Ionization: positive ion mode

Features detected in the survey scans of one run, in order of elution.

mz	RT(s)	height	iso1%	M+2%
568.141	89	1.9e1	-	-
187.105	89	1.7e1	-	-
123.009	89	1.6e1	-	-
406.141	90	3.5e1	-	-
189.123	90	3.5e1	-	-
451.977	90	2.1e1	-	-
130.050	90	2.1e1	-	-
104.109	90	1.9e1	-	-
524.057	90	1.4e1	-	-
407.151	90	1.0e1	-	-
201.956	90	2.9e1	-	-
175.021	90	1.6e1	-	-
248.031	91	2.5e1	-	-
365.116	91	1.0e1	-	-
229.158	91	4.6e1	-	-
348.066	91	2.4e1	-	-
175.109	91	1.8e1	-	-
346.132	92	2.3e1	-	-
166.077	94	1.4e1	-	-
256.129	94	2.9e1	-	-
187.950	95	9.8e0	-	-
130.051	95	3.7e1	-	-
129.022	95	2.6e1	-	-
157.008	95	1.3e1	-	-
130.048	96	4.9e1	-	-
229.155	96	1.6e1	-	-
193.928	96	9.1e0	22	-
145.949	97	1.6e1	-	-
104.105	97	1.2e1	-	-
228.967	98	4.3e1	19	-
170.084	98	2.0e1	-	-
256.964	98	1.9e1	-	-
128.952	98	4.0e1	-	-
113.965	99	2.8e1	-	-
147.045	99	1.3e1	-	-
292.135	100	1.7e1	-	-
121.067	100	1.5e1	-	-
128.955	101	3.5e1	-	-
143.961	101	1.6e1	-	-
147.050	102	1.0e1	-	-
117.937	102	1.5e1	-	-
158.962	104	5.1e1	-	-
145.931	104	2.0e1	-	-
111.026	104	1.3e1	-	-
260.981	104	1.0e1	-	-
229.035	106	1.0e1	-	-
113.962	107	2.5e1	-	-
117.936	108	1.5e1	-	-
643.168	109	4.8e1	-	-
514.128	109	3.4e1	-	-
143.964	110	1.2e1	-	-
115.040	110	1.1e1	-	-
688.114	110	1.1e1	-	-
186.957	112	1.4e1	-	-
229.156	112	4.6e1	-	-
205.035	112	2.5e1	-	-
666.068	113	3.6e1	-	-
114.970	113	1.2e1	-	-
130.049	113	5.1e1	-	-
119.049	113	3.8e1	-	-
289.972	113	3.7e1	-	-
764.040	113	9.1e0	-	-
152.059	114	3.4e1	-	-
290.976	114	1.6e1	-	-
219.131	114	2.1e1	-	-
269.567	114	1.1e1	-	-
535.179	114	1.0e1	-	-
241.156	115	3.5e1	-	-
290.134	115	1.1e1	-	-
159.029	115	1.3e1	-	-
142.051	116	2.2e1	-	-
245.025	116	1.4e1	-	-
143.960	116	1.2e1	-	-
202.954	116	1.0e1	-	-
169.014	117	2.3e1	-	-
128.953	117	3.7e1	-	-
186.961	118	1.4e1	-	-
121.064	119	1.9e1	-	-
158.964	120	5.1e1	-	-
117.937	120	1.1e1	-	-
137.060	120	2.2e1	-	-
139.025	120	1.3e1	-	-
116.068	122	2.4e1	-	-
258.141	122	2.1e1	-	-
116.073	123	2.3e1	-	-
193.127	124	1.1e1	-	-
128.955	125	3.1e1	-	-
307.076	125	1.0e1	-	-
136.070	125	9.1e0	-	-
241.155	126	2.6e1	-	-
186.963	126	2.1e1	-	-
113.965	126	4.8e1	-	-
334.161	127	3.2e1	-	-
184.061	127	3.1e1	-	-
333.177	130	1.2e1	-	-
481.109	132	2.5e1	-	-
568.136	132	4.3e1	-	-
186.958	132	2.8e1	-	-
481.103	132	2.7e1	-	-
203.137	137	3.1e1	-	-
